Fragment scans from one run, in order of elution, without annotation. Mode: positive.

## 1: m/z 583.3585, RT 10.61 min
159.1633; 3
168.1212; 100
196.1648; 7
197.1202; 7
216.1356; 40
216.7936; 3
286.2326; 5
298.2240; 5
369.2963; 78
370.2698; 8
395.3589; 4
451.3645; 21
467.1576; 3
509.5282; 3
523.2050; 10
525.5619; 6
565.4089; 11
566.4589; 6

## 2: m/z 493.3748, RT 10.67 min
102.0848; 48
377.3596; 1
392.2677; 100
393.2615; 20
394.2373; 9
433.2428; 1
435.3816; 1
475.3739; 5
476.3858; 2

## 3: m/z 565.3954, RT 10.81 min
156.0950; 15
174.1260; 28
392.2797; 100
547.4160; 58
548.2667; 2

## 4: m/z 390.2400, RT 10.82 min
223.1472; 4
306.2285; 100
307.1574; 17
307.7690; 2
332.1853; 1
333.1885; 4
334.2150; 3
362.2992; 5
372.2834; 4

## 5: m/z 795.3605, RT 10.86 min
385.4075; 5
409.1801; 100
410.0552; 6
463.0548; 7
517.2440; 5
605.1646; 5
623.6671; 4
663.4564; 5
697.4908; 7
710.2925; 9
713.6057; 6
720.8367; 4
735.6716; 11
737.4009; 12
752.0518; 9
763.7301; 7
777.0251; 7
777.6299; 28

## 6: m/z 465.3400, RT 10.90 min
90.1188; 2
140.1425; 1
148.9831; 1
290.1851; 2
308.1967; 68
374.2435; 40
376.2506; 1
377.2631; 2
392.2541; 100

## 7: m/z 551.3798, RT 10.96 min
142.0546; 7
160.1028; 14
392.2736; 100
393.2013; 2
491.3568; 2
533.3868; 41
534.2590; 2

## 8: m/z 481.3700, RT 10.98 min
254.2622; 1
311.2639; 1
392.3287; 18
393.3363; 66
394.3170; 100
395.0864; 4
396.2138; 2
407.4160; 2
421.2890; 6
422.3752; 2
423.3564; 2
435.4155; 1
437.4467; 2
439.3676; 2
449.2701; 1
463.2095; 19
464.3061; 3
472.5114; 4

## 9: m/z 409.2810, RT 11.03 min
92.8967; 26
100.8670; 27
100.8884; 34
183.9537; 31
197.8589; 32
222.2045; 30
275.1491; 45
308.0358; 30
357.2783; 44
359.2486; 32
409.2766; 100

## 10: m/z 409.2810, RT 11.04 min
123.0274; 3
185.1103; 5
213.1761; 3
261.1375; 4
267.1444; 3
307.1750; 6
311.2277; 6
335.2583; 6
336.3426; 4
349.0679; 7
350.2021; 3
351.3078; 6
356.3146; 4
363.3586; 6
374.2917; 11
391.3818; 62
392.2879; 100
393.9269; 3

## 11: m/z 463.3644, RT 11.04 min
102.1278; 13
123.1160; 4
128.9531; 7
144.9026; 2
163.9598; 3
167.0780; 2
181.9308; 2
265.2530; 2
289.8204; 3
307.0216; 3
326.4016; 2
376.2596; 100
389.7662; 2
399.9178; 2
406.1256; 4
407.1300; 14

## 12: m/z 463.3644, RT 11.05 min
320.3302; 2
343.2390; 3
362.3986; 3
376.3136; 100
377.2458; 4
387.3732; 2
403.2569; 4
405.3568; 4
406.2472; 3
407.1279; 9
417.1939; 3
427.3350; 4
433.3344; 2
435.3293; 2
444.5054; 4
445.3639; 22
446.1976; 26
446.9485; 2

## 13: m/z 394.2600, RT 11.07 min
166.0618; 4
173.0937; 4
281.1966; 5
282.2017; 8
286.0075; 3
308.1967; 12
309.1998; 45
310.2029; 100
367.6656; 3
376.2498; 57
394.2607; 38

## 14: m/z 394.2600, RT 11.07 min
281.2271; 2
308.2704; 2
309.2549; 10
310.2591; 10
374.3185; 6
375.3272; 60
376.3090; 100
377.2177; 4

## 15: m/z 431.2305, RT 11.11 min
98.9842; 100
106.8870; 4
123.1160; 4
149.0443; 4
208.9526; 22
210.9497; 14
216.1214; 6
217.1259; 5
255.1182; 4
311.1236; 6
312.2972; 4
329.1981; 4
333.1362; 10
343.0164; 8
361.0257; 22
395.2946; 6
413.0769; 21
413.3013; 6

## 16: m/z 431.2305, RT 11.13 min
295.0695; 8
299.2485; 10
311.2296; 14
318.8786; 19
320.8798; 62
341.0902; 13
342.2031; 8
343.1070; 26
346.1443; 10
368.4203; 12
371.2589; 15
373.1417; 12
375.1602; 15
385.3097; 6
387.1892; 11
395.3516; 16
413.2238; 100
414.3014; 22

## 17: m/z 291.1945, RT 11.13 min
109.1011; 1
121.1012; 1
123.0800; 1
123.1169; 2
149.0596; 4
175.0863; 2
190.1099; 5
206.1287; 2
207.1131; 4
207.1365; 23
208.1180; 1
233.1530; 2
234.1235; 8
235.1305; 2
249.1468; 1
273.1854; 2
276.1702; 1
291.1925; 100

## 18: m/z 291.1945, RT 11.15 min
123.1509; 8
149.1006; 10
169.1385; 8
175.1025; 6
190.1923; 14
203.1144; 5
206.2563; 8
207.1582; 32
217.1891; 8
233.1792; 13
234.1585; 13
235.1371; 16
245.3069; 9
249.1815; 7
255.2451; 6
263.1732; 10
273.2013; 100
274.1537; 14

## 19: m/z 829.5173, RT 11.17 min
239.1684; 20
503.4459; 14
517.2906; 28
547.3453; 24
613.3417; 16
644.5209; 42
677.0536; 18
681.1460; 33
699.6180; 19
709.4352; 16
742.9296; 24
744.3789; 28
747.0865; 22
767.4808; 25
769.5675; 26
785.4614; 18
811.5159; 100
813.5642; 14

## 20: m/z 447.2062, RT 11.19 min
289.2519; 1
297.2509; 3
335.0588; 3
346.2895; 1
353.2430; 70
354.0168; 1
387.3160; 2
389.3107; 1
391.2112; 100
403.3134; 1
411.4124; 1
414.3286; 1
428.4500; 2
429.3473; 9
430.3549; 5
431.2435; 10

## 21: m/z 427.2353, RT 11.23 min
101.0594; 6
111.0441; 14
119.0498; 4
123.0421; 8
123.1169; 3
129.0546; 8
140.1070; 100
140.1429; 4
149.0606; 4
181.0835; 3
183.0628; 3
193.0856; 3
193.1425; 3
203.1285; 3
255.1192; 6
289.1665; 3
328.8340; 6
348.2605; 2

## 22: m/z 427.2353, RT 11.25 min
129.0298; 19
140.1009; 37
255.2542; 12
269.2492; 100
287.2849; 23
297.1973; 16
315.3520; 24
339.1824; 12
342.2859; 10
353.3023; 16
367.1565; 35
369.2986; 11
381.3730; 11
391.3166; 15
395.3951; 15
408.3190; 16
409.3233; 84
410.3867; 93

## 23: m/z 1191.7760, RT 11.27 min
770.8866; 41
871.7920; 20
880.5076; 52
1057.6154; 100
1069.4202; 41
1070.5399; 53
1098.5331; 16
1105.0795; 54
1107.3502; 89
1110.2479; 60
1147.4557; 74
1149.4391; 26
1174.8140; 72

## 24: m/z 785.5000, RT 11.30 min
208.0796; 21
392.3445; 57
393.3891; 92
394.4189; 62
429.2227; 20
495.2975; 15
658.1285; 14
687.6475; 26
701.2809; 15
708.6340; 15
726.4901; 25
727.6434; 23
741.2155; 18
748.3456; 17
767.4442; 100
768.7015; 58
769.3535; 15
777.3024; 19

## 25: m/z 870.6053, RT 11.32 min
390.2797; 5
685.7209; 100
688.1155; 6
724.3364; 4
730.9998; 4
740.6283; 4
768.3364; 5
783.4570; 9
784.5474; 7
785.4799; 4
786.5114; 4
807.4794; 4
810.4858; 15
812.5537; 6
827.1357; 14
852.5073; 18
853.5491; 6
861.7963; 9

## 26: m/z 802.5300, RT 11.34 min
372.3821; 18
401.3022; 21
602.3767; 25
617.7084; 100
625.5292; 19
656.3267; 23
668.2521; 16
676.7911; 18
690.4884; 18
717.3708; 37
730.6259; 19
742.6466; 27
743.9742; 39
766.2572; 17
767.5470; 17
771.3851; 22
784.4924; 100
785.4432; 15

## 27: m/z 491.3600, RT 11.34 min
100.1122; 42
116.1070; 10
308.1969; 22
374.2437; 20
376.2596; 3
392.2542; 100
491.3637; 2

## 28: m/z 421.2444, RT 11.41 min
235.0676; 1
281.2852; 2
319.1667; 100
320.1779; 3
337.1057; 17
361.2969; 1
375.2716; 8
376.2528; 62
377.1484; 2
393.1395; 1
403.2568; 4
404.3013; 2
421.2433; 2

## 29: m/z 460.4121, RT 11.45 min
140.1434; 29
209.1506; 2
235.1667; 1
321.2762; 12
347.2919; 5
348.2873; 23
460.4118; 100

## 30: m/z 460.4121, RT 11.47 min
140.1328; 11
209.1524; 1
321.3083; 31
347.3681; 7
348.3353; 100
348.9511; 8
404.3505; 1
415.3288; 1
442.3094; 2
443.2488; 3

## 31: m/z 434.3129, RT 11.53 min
102.1059; 13
308.2774; 2
322.2500; 2
323.0517; 3
324.8593; 2
350.3134; 100
351.3341; 3
371.2102; 2
374.4268; 4
376.4156; 12
377.2961; 2
392.3884; 4
393.2754; 2
398.4174; 3
399.2592; 2
416.2983; 19
417.3545; 9
434.3118; 6

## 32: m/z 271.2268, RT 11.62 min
121.0284; 17
149.0596; 100
243.1015; 6

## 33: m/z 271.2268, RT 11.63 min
149.0420; 27
171.2170; 4
173.1561; 7
187.2112; 5
197.1187; 11
199.1976; 4
211.0863; 12
213.2008; 7
215.1743; 15
217.1831; 4
225.2369; 10
227.2209; 7
229.1721; 12
235.2451; 19
240.2848; 5
243.2073; 18
253.1427; 100
254.2550; 14

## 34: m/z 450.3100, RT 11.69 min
91.0773; 3
102.0438; 3
124.8727; 4
135.9699; 4
163.8844; 3
169.1333; 8
170.1417; 13
187.8870; 4
218.1725; 4
268.8470; 3
308.1966; 32
373.1371; 3
374.2435; 26
376.2579; 5
377.2655; 7
390.7649; 4
392.2539; 100
441.3275; 3

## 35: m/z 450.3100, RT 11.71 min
169.1312; 3
334.2030; 2
338.2867; 2
348.2445; 3
370.3103; 3
376.3113; 5
377.3232; 5
390.2290; 4
391.3837; 5
392.2748; 100
393.4418; 5
394.1397; 8
405.2949; 4
408.2614; 3
415.3751; 2
432.2718; 21
433.3370; 9
450.3044; 16

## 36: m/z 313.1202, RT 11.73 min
74.0539; 7
83.0397; 42
149.0824; 7
175.0714; 27
183.1486; 9
225.1983; 8
227.1227; 7
239.1841; 8
243.2976; 7
253.2675; 45
257.0990; 100
267.1772; 12
271.1320; 53
283.2200; 8
284.3534; 7
285.2484; 19
295.2045; 69
296.2811; 7

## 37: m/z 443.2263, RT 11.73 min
100.0757; 3
123.1168; 10
124.1123; 1
156.1382; 16
274.1646; 15
323.2579; 3
331.2588; 1
349.1165; 1
358.1504; 2
396.2738; 18
398.2547; 1
443.2298; 100

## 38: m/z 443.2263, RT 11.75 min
123.1125; 7
156.1196; 17
211.1972; 3
274.1924; 68
275.2487; 4
323.2717; 18
358.2686; 8
369.1542; 3
383.3045; 10
385.3452; 6
387.1252; 4
396.3440; 100
397.2480; 4
398.3913; 4
411.2370; 3
424.6696; 3
425.3152; 27
426.3710; 8

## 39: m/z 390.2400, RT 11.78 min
223.0958; 4
288.2025; 1
306.2257; 100
307.1705; 17
307.8415; 1
362.2745; 6
371.3822; 1
372.2826; 8

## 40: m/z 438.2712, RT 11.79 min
96.0809; 12
97.0844; 5
111.0414; 2
149.0592; 3
197.8267; 3
298.2013; 33
308.1960; 19
309.1996; 41
338.2320; 100
375.2463; 32
392.2520; 7
393.2570; 73
419.4957; 3
426.0342; 3

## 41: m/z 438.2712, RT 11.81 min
298.2305; 6
338.2480; 35
353.0650; 2
357.2190; 2
364.3041; 1
365.2889; 3
375.1753; 2
378.3033; 4
379.2214; 2
380.2937; 3
385.4200; 3
392.3145; 14
393.3244; 78
394.1512; 3
403.3578; 2
420.4182; 24
421.3052; 100
421.9540; 5

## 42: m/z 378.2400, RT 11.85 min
102.0914; 7
109.0399; 3
140.1069; 10
193.0962; 3
209.1275; 3
210.1221; 11
211.1066; 3
266.1844; 35
292.2012; 3
293.2058; 6
294.1823; 21
295.1673; 7
302.1858; 4
303.1893; 16
304.1921; 7
359.2516; 5
360.2569; 3
378.2357; 100

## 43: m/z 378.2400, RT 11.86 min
210.2227; 3
211.2061; 3
266.1963; 100
267.1075; 4
277.3306; 4
293.3402; 4
294.2974; 9
295.2850; 4
303.2952; 2
304.2970; 3
319.2824; 3
332.2924; 2
333.3151; 21
337.2344; 4
343.1860; 3
359.3561; 3
360.3403; 23
361.2792; 12

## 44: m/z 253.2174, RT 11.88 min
138.1147; 15
139.1511; 5
140.1701; 3
141.1592; 6
151.0629; 3
153.1621; 4
178.1451; 6
180.1708; 7
181.1794; 16
193.1539; 5
195.1210; 9
196.1778; 27
197.1141; 3
207.1558; 11
211.0989; 8
217.1712; 19
235.2112; 100
236.1729; 16

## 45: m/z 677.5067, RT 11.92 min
140.0646; 3
362.2689; 4
426.3683; 4
473.4354; 5
474.4914; 26
531.4535; 3
538.4374; 100
539.4118; 7
556.6355; 4
564.5129; 5
565.4637; 60
566.3720; 4
572.5563; 20
630.5743; 15
643.5826; 18
645.6073; 16
659.2692; 6
660.3160; 3

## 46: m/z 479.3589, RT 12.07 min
333.3927; 1
367.3322; 4
377.4044; 2
392.2930; 100
393.1835; 4
419.2992; 6
420.6876; 1
421.4099; 2
422.1933; 1
423.2169; 2
443.3349; 3
460.3701; 1
461.3248; 13
462.2858; 4
479.3630; 10

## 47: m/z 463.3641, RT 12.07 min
115.1404; 4
128.9534; 34
140.1436; 11
141.1470; 11
142.9483; 5
149.0594; 4
164.9262; 4
165.0313; 4
322.2797; 4
343.1308; 8
349.2904; 8
350.2944; 6
351.2361; 6
354.1911; 11
355.1956; 5
375.2847; 6
376.2597; 100
406.1642; 5

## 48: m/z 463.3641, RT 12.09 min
255.2207; 6
349.3684; 12
350.3454; 18
351.2271; 7
355.2858; 7
370.9695; 4
375.3761; 11
376.3042; 100
377.4391; 5
389.2307; 7
403.1829; 13
405.3430; 14
407.3432; 12
417.2646; 15
419.2770; 5
427.3896; 9
445.2604; 58
446.2005; 85

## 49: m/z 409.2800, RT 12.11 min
177.1075; 4
187.1252; 4
215.2513; 6
283.2577; 6
287.1095; 5
307.1978; 9
308.3297; 4
321.2884; 5
335.2541; 4
349.1815; 14
351.2031; 5
353.2411; 4
363.3450; 10
365.2199; 4
366.9904; 4
373.3011; 11
391.2515; 100
392.2002; 21

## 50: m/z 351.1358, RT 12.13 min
185.1636; 5
203.1604; 3
223.0612; 4
225.2013; 4
229.1701; 5
263.2625; 4
265.2104; 4
277.2373; 5
291.1805; 11
293.2564; 11
295.1804; 4
305.3343; 13
309.2304; 6
315.2881; 10
323.3419; 3
332.2089; 5
333.2470; 100
334.2587; 7

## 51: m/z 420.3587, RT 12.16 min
88.0823; 100
216.1537; 9
312.7588; 16
318.3650; 8
333.2440; 18
334.3249; 7
336.2622; 7
357.2215; 7
360.0830; 9
361.3814; 7
367.3581; 7
374.2856; 8
375.2296; 7
376.2496; 9
384.2214; 7
385.3590; 12
402.3104; 90
403.2722; 30

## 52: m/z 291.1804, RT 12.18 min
73.1031; 1
149.0903; 3
169.1141; 7
173.1864; 4
179.0641; 24
191.1766; 1
193.1164; 3
207.1567; 1
235.0916; 100
245.3044; 3
249.2940; 2
255.2216; 1
263.2591; 2
273.2155; 21
274.2522; 2

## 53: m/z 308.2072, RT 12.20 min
122.9476; 8
124.1343; 5
151.0810; 4
152.1205; 6
156.1324; 5
164.1255; 6
207.1208; 100
207.9765; 6
220.2126; 5
248.0690; 4
251.2755; 6
261.2464; 4
266.2386; 7
272.2202; 19
280.0310; 7
290.2414; 75
291.2029; 27
293.3299; 9

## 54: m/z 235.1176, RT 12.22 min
113.0324; 5
118.1549; 4
121.0530; 4
133.1544; 3
135.0772; 11
137.0978; 3
138.1432; 7
149.0561; 8
151.0918; 6
161.2054; 3
165.0903; 6
177.1734; 5
178.1978; 8
179.0749; 11
189.1948; 7
193.1500; 6
217.2025; 100
218.2607; 3

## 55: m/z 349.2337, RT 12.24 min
149.0871; 20
181.0039; 4
199.1923; 5
219.1707; 4
233.2446; 9
247.2049; 12
251.2009; 5
265.2175; 6
289.2502; 5
291.2862; 8
293.2099; 7
303.2822; 11
305.2449; 4
307.1646; 6
313.3253; 8
321.2674; 5
331.2930; 100
332.3198; 6

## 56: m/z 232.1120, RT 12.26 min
95.1077; 9
110.0939; 16
134.0762; 6
135.1189; 22
137.0962; 12
149.0546; 7
155.1819; 14
158.0356; 55
161.1517; 23
172.0454; 30
173.1334; 16
186.0764; 17
189.1525; 27
197.2484; 7
203.0063; 9
204.0772; 30
214.1980; 80
215.1832; 100

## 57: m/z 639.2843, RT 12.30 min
181.0258; 9
215.0466; 2
227.0463; 2
257.0575; 1
271.1093; 6
283.1092; 8
313.1200; 28
323.1407; 5
339.1728; 2
353.1513; 16
369.1826; 65
527.1593; 8
583.2216; 99
639.2841; 100

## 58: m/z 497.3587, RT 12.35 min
116.0469; 100
182.0831; 72
198.1296; 25
300.2240; 10
311.2733; 7
312.2474; 22
324.1173; 11
357.2421; 12
399.2859; 68
422.3574; 17
423.2966; 8
434.2362; 9
437.3282; 23
439.3264; 14
451.0872; 7
478.6599; 7
479.3914; 62
480.3746; 30

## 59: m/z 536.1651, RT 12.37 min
142.1229; 1
149.0447; 52
167.0552; 14
221.0839; 11
223.0632; 10
225.0423; 3
239.0945; 6
281.0508; 63
297.0814; 1
299.0614; 100
326.9645; 3
341.0178; 8
344.9760; 22
355.0700; 3
359.0282; 16
415.0359; 47
503.1080; 2

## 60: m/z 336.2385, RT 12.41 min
119.1421; 2
165.1777; 2
222.2240; 3
224.2157; 2
231.1570; 2
234.2373; 3
255.2042; 2
272.2401; 2
273.0667; 3
276.3172; 5
278.2352; 5
279.1699; 3
280.3327; 3
290.3416; 6
291.2364; 23
301.2384; 5
318.2438; 100
319.2759; 25

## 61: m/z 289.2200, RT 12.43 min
106.0871; 4
149.0268; 13
167.1162; 25
187.2375; 4
189.1110; 6
203.1042; 5
205.2115; 4
215.1678; 7
219.1027; 9
229.1264; 5
231.2142; 14
233.1312; 14
243.1628; 22
245.2010; 4
247.1443; 6
253.2530; 4
261.2253; 7
271.1902; 100

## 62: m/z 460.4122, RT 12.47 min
140.0822; 10
321.3353; 31
322.1733; 1
347.2974; 7
348.3137; 100
349.1746; 10
353.2017; 18
387.3383; 2
388.2764; 2
400.2992; 1
402.3265; 3
403.3006; 3
404.3196; 10
405.1992; 22
415.3514; 2
425.3119; 2
442.3857; 10
443.3571; 11

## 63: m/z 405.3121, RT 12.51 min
155.1429; 5
169.0892; 25
170.1218; 100
170.9747; 5
289.2241; 2
304.1734; 6
330.3142; 2
332.2840; 6
345.0903; 5
347.3280; 4
348.2446; 3
349.1329; 9
361.1201; 3
369.4096; 2
377.2865; 2
387.2561; 30
388.3248; 10
405.3105; 33

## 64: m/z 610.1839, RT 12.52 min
105.0695; 1
149.0447; 18
167.0555; 5
221.0839; 28
225.0428; 2
239.0945; 15
266.9984; 2
281.0509; 13
285.0094; 26
299.0614; 20
344.9764; 5
355.0695; 100
359.0273; 1
373.0805; 2
400.9838; 9
415.0361; 10
418.9947; 7
489.0544; 2

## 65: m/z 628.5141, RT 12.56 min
140.0613; 4
474.4074; 3
489.4230; 26
490.3453; 1
515.4556; 4
516.4417; 100
517.3395; 2
530.1595; 2
539.8619; 1
543.0848; 2
556.5307; 1
568.4274; 2
570.4606; 2
572.3482; 2
593.5603; 1
610.3057; 5
611.3506; 6
628.5115; 16

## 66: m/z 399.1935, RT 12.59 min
227.0463; 2
283.1090; 3
287.0677; 19
343.1304; 100
399.1919; 4

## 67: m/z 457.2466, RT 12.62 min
91.0546; 49
108.0232; 37
120.0572; 100
149.0591; 85
163.1733; 40
164.9224; 88
197.0789; 52
200.1389; 44
259.2025; 49
267.1932; 69
320.0734; 45
325.2378; 56
340.8439; 49
369.1537; 38

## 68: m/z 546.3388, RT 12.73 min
170.1571; 46
383.6612; 4
407.4334; 13
425.3575; 95
440.3921; 4
456.3788; 27
457.3921; 100
458.3358; 7
461.3217; 4
467.4603; 9
483.4301; 30
485.4052; 45
486.4228; 5
487.5395; 4
500.5214; 5
528.3519; 16
529.3911; 15
538.0390; 4

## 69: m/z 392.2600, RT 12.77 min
207.1122; 2
224.1394; 1
289.1778; 1
290.1832; 3
306.1815; 6
307.1846; 18
308.1971; 100
374.2436; 52

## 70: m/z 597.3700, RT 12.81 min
123.1167; 5
126.0909; 1
159.0650; 1
176.0918; 1
182.1536; 22
202.1074; 1
216.1226; 41
242.1383; 2
285.1808; 3
298.2014; 4
324.2169; 1
343.2225; 1
383.2535; 18
409.2706; 1
465.3307; 1
499.3008; 4
597.3739; 100

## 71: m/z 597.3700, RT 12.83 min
159.0573; 6
182.1030; 41
216.0821; 78
242.2294; 4
243.1948; 3
285.1420; 5
298.2083; 14
365.3242; 3
383.2754; 100
422.4194; 4
465.4223; 14
499.3867; 34
537.3704; 4
538.4604; 3
539.3601; 6
552.9680; 3
579.3105; 17
580.2039; 3

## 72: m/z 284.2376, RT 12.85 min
81.0340; 4
170.1414; 4
196.1227; 5
198.2364; 5
214.1081; 4
223.0605; 4
224.1770; 7
225.1758; 9
226.2205; 4
227.1784; 6
238.1816; 9
242.1801; 9
248.1877; 12
255.3036; 6
256.2286; 45
265.2492; 14
266.1848; 100
267.1794; 47

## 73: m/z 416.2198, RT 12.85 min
109.1018; 47
121.1007; 48
123.1166; 59
129.1021; 62
130.0854; 57
130.1061; 47
139.1592; 36
141.1785; 30
147.1125; 100
247.1685; 38
258.0812; 38
297.2962; 34
315.1356; 55
332.2335; 54
398.3091; 76

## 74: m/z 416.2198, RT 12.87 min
281.2372; 4
282.1893; 3
331.2321; 8
332.3928; 3
339.2522; 5
353.2881; 9
355.2946; 6
356.2007; 5
357.1866; 3
358.2486; 5
359.4063; 3
363.3572; 6
370.4095; 3
371.2525; 15
381.3748; 6
397.3536; 17
398.3134; 36
399.2679; 100

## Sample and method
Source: Homo sapiens
MS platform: LTQ Orbitrap Velos
Preparation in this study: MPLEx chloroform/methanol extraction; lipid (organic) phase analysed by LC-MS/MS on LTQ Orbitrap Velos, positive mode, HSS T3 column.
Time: 36 h
Method: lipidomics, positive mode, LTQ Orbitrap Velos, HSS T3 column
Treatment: mock infection
Material: primary human airway epithelial cells
Extract: MPLEx chloroform/methanol, organic phase
Study: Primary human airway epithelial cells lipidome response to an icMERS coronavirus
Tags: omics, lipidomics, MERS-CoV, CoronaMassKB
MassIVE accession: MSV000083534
